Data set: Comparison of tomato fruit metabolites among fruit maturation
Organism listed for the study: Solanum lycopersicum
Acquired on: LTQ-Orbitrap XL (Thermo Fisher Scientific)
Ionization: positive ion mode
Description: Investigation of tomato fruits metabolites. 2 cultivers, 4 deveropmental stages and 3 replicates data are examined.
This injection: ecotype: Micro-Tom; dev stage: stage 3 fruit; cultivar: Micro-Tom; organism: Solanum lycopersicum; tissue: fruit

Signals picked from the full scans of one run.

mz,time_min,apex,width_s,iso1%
1108.554,21.44,1.2e5,11,73
327.515,21.44,7.5e4,22,-
919.385,21.44,5.4e4,17,-
918.295,21.44,4.9e4,21,-
195.088,21.46,3.2e5,233,-
229.627,21.46,2.1e5,16,15
919.445,21.46,1.1e5,9,39
218.081,21.46,9.9e4,51,-
253.071,21.46,8.0e4,291,-
199.260,21.46,7.2e4,12,-
919.671,21.46,4.8e4,10,117
319.489,21.48,9.9e4,11,-
327.523,21.48,9.1e4,9,-
634.395,21.48,9.0e4,12,35
919.611,21.48,7.2e4,12,33
554.288,21.48,5.8e4,12,-
919.658,21.48,5.3e4,12,-
490.353,21.48,4.9e4,10,-
918.547,21.50,3.6e5,15,45
378.730,21.50,3.3e5,10,51
918.556,21.50,2.6e5,12,62
919.008,21.50,2.2e5,12,25
470.747,21.50,2.0e5,17,62
297.704,21.50,1.9e5,10,47
487.166,21.50,1.8e5,13,-
563.294,21.50,1.6e5,12,62
289.092,21.50,1.5e5,13,-
459.756,21.50,1.5e5,10,64
501.733,21.50,1.5e5,12,41
271.081,21.50,1.1e5,20,-
164.063,21.50,1.1e5,12,-
918.363,21.50,1.0e5,12,44
102.391,21.50,9.3e4,15,-
471.736,21.50,5.2e4,11,-
577.489,21.50,5.1e4,7,-
478.735,21.50,4.8e4,17,-
148.600,21.50,4.5e4,13,-
919.540,21.52,2.9e5,17,-
486.212,21.52,1.7e5,13,85
229.878,21.52,9.6e4,16,-
493.744,21.52,5.5e4,12,70
504.332,21.52,5.1e4,9,-
918.713,21.52,5.0e4,21,62
918.127,21.52,4.5e4,11,81
918.461,21.54,3.1e5,19,84
481.738,21.54,1.6e5,12,55
918.604,21.54,1.3e5,16,-
918.395,21.54,1.2e5,10,-
918.639,21.54,9.4e4,11,48
594.375,21.54,8.9e4,12,58
327.510,21.54,8.5e4,9,-
577.627,21.54,5.8e4,10,-
1012.511,21.54,5.7e4,11,55
189.742,21.54,5.5e4,17,-
579.289,21.56,1.5e5,10,68
918.383,21.56,1.1e5,16,-
918.618,21.56,1.1e5,16,58
684.396,21.56,4.8e4,10,59
577.531,21.56,4.8e4,14,-
666.385,21.58,2.5e5,10,34
570.283,21.58,2.4e5,11,64
896.464,21.58,2.1e5,10,42
918.430,21.58,1.9e5,7,-
918.589,21.58,1.7e5,17,51
225.076,21.58,6.9e4,431,-
643.312,21.60,8.6e4,12,49
920.543,21.60,6.5e4,9,-
199.262,21.60,5.6e4,13,-
1240.597,21.60,5.4e4,9,74
784.448,21.62,1.1e5,10,42
812.443,21.62,5.5e4,10,52
650.390,21.64,4.1e5,10,34
488.337,21.64,6.9e4,10,-
562.286,21.66,2.7e5,11,51
1106.538,21.66,2.2e5,9,40
919.251,21.68,2.2e5,10,56
474.233,21.68,1.4e5,12,-
976.511,21.68,4.6e4,10,-
918.559,21.70,9.2e4,4,-
1020.298,21.70,5.9e4,10,51
439.196,21.73,1.1e5,12,28
682.838,21.73,8.5e4,8,68
1364.670,21.75,6.1e4,8,58
891.495,21.75,5.2e4,9,-
536.306,21.75,5.0e4,10,-
452.749,21.77,1.4e5,10,39
677.282,21.77,7.9e4,10,29
772.448,21.77,4.5e4,8,-
448.342,21.79,3.9e5,10,27
1066.543,21.79,2.7e5,8,52
533.775,21.79,6.6e4,14,47
576.271,21.82,5.1e4,10,-
951.480,21.84,6.8e4,11,50
392.288,21.87,4.5e4,291,-
1126.564,21.92,2.6e5,10,55
508.363,21.92,1.9e5,10,28
750.318,21.92,7.2e4,10,27
243.086,21.92,7.1e4,121,-
498.254,21.92,5.3e4,11,-
490.353,21.95,1.3e5,10,32
482.759,21.95,1.2e5,10,54
388.175,21.95,5.3e4,12,-
550.228,21.98,1.0e5,12,36
607.320,21.98,6.8e4,17,66
464.249,22.00,7.0e4,15,-
1020.299,22.00,4.8e4,12,66
826.423,22.00,4.5e4,12,-
562.286,22.03,4.3e5,12,62
488.337,22.03,1.1e5,13,41
639.328,22.09,1.1e5,10,74
332.279,22.09,8.0e4,10,-
632.320,22.12,5.9e4,12,71
427.378,22.12,4.5e4,25,-
784.448,22.14,4.2e5,10,45
1240.596,22.14,1.3e5,10,63
622.395,22.14,7.9e4,14,39
171.102,22.14,5.2e4,294,-
578.299,22.17,4.2e5,12,70
1138.564,22.17,2.3e5,10,66
967.308,22.17,2.0e5,10,48
468.270,22.17,1.0e5,12,46
841.219,22.17,7.2e4,10,47
459.222,22.17,4.9e4,17,-
1030.522,22.20,3.0e5,12,49
756.453,22.20,2.1e5,14,46
574.374,22.20,1.8e5,14,35
687.320,22.20,1.3e5,12,63
592.224,22.20,1.3e5,12,26
524.278,22.20,1.2e5,12,51
182.985,22.20,1.1e5,261,-
526.293,22.20,9.1e4,12,50
1100.585,22.20,7.1e4,10,72
163.133,22.20,6.3e4,197,-
430.186,22.20,5.3e4,12,-
933.266,22.23,2.0e5,10,47
900.459,22.23,8.5e4,12,41
268.133,22.23,4.9e4,12,-
374.160,22.26,4.6e4,12,-
1048.532,22.29,1.5e5,15,65
968.507,22.29,5.9e4,10,63
141.091,22.29,5.8e4,433,-
951.480,22.32,2.3e5,9,47
976.511,22.32,4.7e4,14,71
476.737,22.32,4.6e4,8,-
521.129,22.34,3.8e5,12,24
533.775,22.34,2.3e5,10,49
713.812,22.34,2.0e5,10,69
1066.543,22.34,1.5e5,12,64
533.283,22.34,1.4e5,10,-
677.282,22.34,1.1e5,14,37
592.384,22.34,1.1e5,18,47
610.395,22.34,1.0e5,10,30
235.184,22.34,7.2e4,15,-
431.315,22.34,4.8e4,8,-
541.299,22.37,1.9e5,12,45
593.368,22.37,1.6e5,10,34
686.265,22.37,1.3e5,10,36
781.329,22.37,1.0e5,17,47
953.442,22.37,9.8e4,10,53
480.743,22.37,5.2e4,8,-
578.405,22.40,2.9e5,15,35
571.286,22.40,1.8e5,10,-
744.908,22.43,7.1e4,13,88
902.511,22.45,2.7e5,11,47
416.352,22.45,7.2e4,13,-
695.292,22.45,5.5e4,16,34
634.343,22.45,4.5e4,9,-
1050.549,22.48,1.5e5,9,58
534.291,22.48,1.4e5,10,61
1232.628,22.48,6.7e4,9,55
414.337,22.48,6.6e4,17,-
460.272,22.48,5.7e4,10,41
869.250,22.48,4.9e4,6,-
576.389,22.51,3.4e5,13,36
525.286,22.51,2.3e5,10,44
1032.538,22.51,1.1e5,9,48
723.333,22.51,1.1e5,9,30
199.275,22.53,6.8e4,15,-
811.919,22.53,6.5e4,64,-
596.757,22.55,1.1e5,12,62
577.265,22.55,6.2e4,13,-
510.254,22.55,5.9e4,12,-
189.733,22.55,4.5e4,20,-
247.133,22.57,1.4e5,14,19
1109.056,22.57,4.6e4,8,-
651.328,22.59,3.2e5,9,61
946.501,22.59,3.2e5,12,49
407.733,22.59,2.9e5,10,44
487.166,22.59,2.4e5,10,17
259.081,22.59,2.2e5,10,13
619.208,22.59,2.1e5,12,32
241.071,22.59,1.8e5,10,13
577.309,22.59,1.8e5,16,52
326.706,22.59,1.8e5,9,36
828.474,22.59,1.6e5,9,33
115.039,22.59,1.5e5,13,-
581.236,22.59,1.1e5,12,96
573.758,22.59,1.1e5,10,39
265.143,22.59,9.3e4,17,-
382.838,22.59,8.0e4,9,46
784.448,22.59,8.0e4,10,47
199.276,22.59,6.8e4,24,-
327.490,22.59,5.1e4,9,-
1284.623,22.59,4.8e4,9,58
123.173,22.62,4.3e5,13,-
504.332,22.62,2.7e5,9,31
488.759,22.62,2.6e5,9,58
123.285,22.62,2.3e5,12,-
392.727,22.62,2.1e5,9,45
565.771,22.62,1.8e5,13,55
576.301,22.62,1.2e5,9,52
636.323,22.62,1.1e5,9,62
576.762,22.62,1.0e5,10,26
828.438,22.62,6.4e4,9,37
388.162,22.62,5.8e4,10,63
289.092,22.62,5.5e4,13,-
123.396,22.62,5.5e4,12,-
561.770,22.62,5.0e4,12,-
563.812,22.62,5.0e4,8,-
653.429,22.62,4.7e4,8,-
327.482,22.64,5.0e4,12,-
100.055,22.66,1.0e5,9,-
576.270,22.66,5.8e4,11,-
327.485,22.68,5.5e4,31,-
504.280,22.68,5.2e4,15,-
457.139,22.68,4.7e4,12,-
716.398,22.70,1.1e5,14,62
819.415,22.70,6.6e4,228,-
858.245,22.70,4.7e4,10,75
534.291,22.73,1.4e5,12,-
1050.548,22.73,1.0e5,12,-
531.286,22.78,1.9e5,10,66
551.139,22.78,1.0e5,11,23
1044.538,22.81,4.2e5,10,59
588.389,22.81,2.5e5,10,34
709.308,22.81,1.1e5,10,37
558.255,22.81,6.1e4,11,-
546.291,22.84,1.5e5,10,62
447.310,22.84,1.2e5,11,-
429.300,22.86,3.0e5,10,25
789.427,22.86,2.6e5,10,41
105.720,22.86,1.4e5,10,-
771.416,22.86,1.2e5,11,45
411.289,22.86,8.7e4,8,19
609.363,22.86,7.5e4,10,32
627.374,22.86,7.4e4,11,27
634.395,22.86,7.0e4,10,43
554.288,22.86,6.6e4,10,-
105.832,22.86,6.1e4,8,-
933.469,22.86,4.9e4,9,55
1010.536,22.89,1.1e5,8,126
596.416,22.92,3.8e5,11,32
517.780,22.92,1.6e5,11,66
1053.066,22.92,1.2e5,9,49
451.759,22.92,9.9e4,11,50
771.370,22.92,7.0e4,9,-
199.277,22.92,4.9e4,19,-
539.762,22.92,4.6e4,8,58
535.299,22.94,3.2e5,11,50
436.754,22.94,2.9e5,11,54
896.464,22.94,1.7e5,13,56
114.951,22.94,1.7e5,11,-
370.733,22.94,1.2e5,9,43
872.500,22.94,1.1e5,11,38
540.309,22.94,9.9e4,13,64
528.771,22.94,9.8e4,11,63
355.727,22.94,8.2e4,11,37
549.278,22.94,7.8e4,11,40
115.062,22.94,7.2e4,11,-
434.363,22.94,6.8e4,11,25
544.236,22.94,5.0e4,11,96
237.187,22.94,4.9e4,222,-
740.458,22.96,2.1e5,16,47
903.256,22.96,7.1e4,11,60
624.374,22.96,6.6e4,16,54
235.184,22.96,6.6e4,8,-
235.176,22.96,4.7e4,23,-
211.133,22.96,4.5e4,395,-
677.282,23.02,6.9e4,25,-
538.218,23.04,9.6e4,23,31
695.292,23.07,1.3e5,20,40
723.262,23.07,7.8e4,12,-
665.325,23.07,6.8e4,9,66
732.209,23.07,5.4e4,11,-
367.112,23.07,5.4e4,8,-
733.217,23.07,5.4e4,11,-
701.279,23.07,4.5e4,11,-
1083.558,23.10,7.1e4,9,53
517.134,23.10,4.8e4,12,-
873.245,23.12,1.2e5,11,44
636.323,23.14,2.9e5,9,60
798.464,23.14,1.8e5,11,37
1028.507,23.14,7.3e4,14,67
478.228,23.14,6.0e4,9,-
1254.612,23.14,5.5e4,9,85
549.197,23.17,8.8e4,12,31
430.171,23.20,1.6e5,13,19
659.271,23.22,9.6e4,11,34
619.208,23.22,7.3e4,25,-
557.774,23.22,6.2e4,12,69
1230.611,23.22,5.2e4,8,41
1092.559,23.25,1.7e5,10,58
465.756,23.25,1.6e5,10,-
569.312,23.25,1.5e5,12,63
546.783,23.25,1.1e5,12,67
480.762,23.25,8.0e4,10,42
399.735,23.25,7.9e4,10,39
487.166,23.25,7.7e4,19,23
564.302,23.25,7.2e4,10,50
104.167,23.28,6.3e4,10,-
693.277,23.31,9.2e4,12,39
714.318,23.31,6.0e4,10,-
501.139,23.31,5.0e4,10,-
546.309,23.34,5.8e4,11,-
951.313,23.34,4.5e4,11,71
139.112,23.37,1.7e5,24,11
428.352,23.37,7.3e4,14,-
566.276,23.37,6.9e4,11,57
199.282,23.40,4.7e4,17,-
442.280,23.43,1.5e5,14,22
607.320,23.45,3.2e5,16,49
416.352,23.45,8.6e4,19,30
598.807,23.48,1.5e5,10,61
1032.538,23.48,1.4e5,19,57
525.286,23.48,9.4e4,14,50
517.780,23.48,5.3e4,10,34
576.389,23.51,9.5e4,21,-
923.282,23.54,1.5e5,11,48
690.344,23.54,1.3e5,12,53
889.480,23.54,1.1e5,9,37
709.416,23.54,5.2e4,12,-
681.830,23.54,5.0e4,9,50
1362.654,23.57,1.5e5,11,61
906.506,23.57,7.5e4,11,41
672.825,23.57,6.7e4,11,56
871.469,23.57,6.2e4,11,44
727.426,23.57,5.7e4,12,44
847.229,23.60,1.9e5,11,42
314.139,23.63,2.2e5,14,17
483.129,23.63,8.0e4,11,24
501.139,23.66,1.3e5,13,24
235.176,23.66,5.3e4,44,-
141.959,23.69,9.3e4,235,-
431.316,23.75,1.0e5,13,28
624.265,23.75,7.6e4,13,-
622.817,23.75,6.7e4,15,63
533.785,23.75,4.6e4,56,-
201.008,23.78,1.3e5,267,-
638.281,23.81,3.9e5,13,35
122.096,23.81,8.8e4,276,-
1098.569,23.81,7.0e4,9,51
132.004,23.84,4.9e4,131,-
680.437,23.87,1.7e5,11,36
442.280,23.87,1.3e5,14,23
1228.597,23.87,7.1e4,11,51
577.309,23.90,1.4e5,11,74
1136.585,23.90,8.7e4,11,60
125.986,23.90,6.1e4,142,-
858.245,23.90,4.9e4,11,-
1048.533,23.93,1.1e5,48,-
1043.654,23.93,5.9e4,9,-
810.916,23.96,3.6e5,277,-
342.134,23.96,1.7e5,10,20
466.265,23.96,1.6e5,14,-
1123.549,23.99,8.1e4,7,-
304.158,23.99,6.1e4,14,-
592.315,23.99,5.5e4,10,58
700.260,23.99,4.8e4,10,43
1360.639,24.02,3.7e5,10,70
904.490,24.02,2.2e5,10,49
689.337,24.02,1.2e5,13,76
575.358,24.02,1.0e5,10,35
742.437,24.02,6.3e4,11,-
413.305,24.02,6.1e4,10,-
869.453,24.02,5.9e4,10,39
199.287,24.02,4.5e4,15,-
614.328,24.04,7.9e4,11,67
116.728,24.07,9.0e4,9,-
116.839,24.07,4.6e4,9,-
534.291,24.10,3.4e5,13,54
331.205,24.10,1.2e5,10,-
432.347,24.10,1.0e5,11,-
147.031,24.10,8.0e4,264,-
151.097,24.10,6.9e4,150,-
658.336,24.12,1.3e5,8,56
533.283,24.12,9.5e4,52,-
608.268,24.12,6.6e4,151,-
842.490,24.12,5.9e4,12,53
593.388,24.12,4.6e4,52,-
1118.723,24.18,1.7e5,231,-
599.322,24.18,4.7e4,9,71
891.495,24.21,3.7e5,11,42
682.838,24.21,2.0e5,12,64
729.442,24.21,1.9e5,11,42
1347.643,24.21,5.5e4,12,72
952.511,24.24,3.3e5,11,46
624.323,24.24,2.5e5,11,69
688.838,24.24,1.3e5,19,-
903.495,24.24,9.3e4,18,54
593.368,24.24,7.6e4,11,-
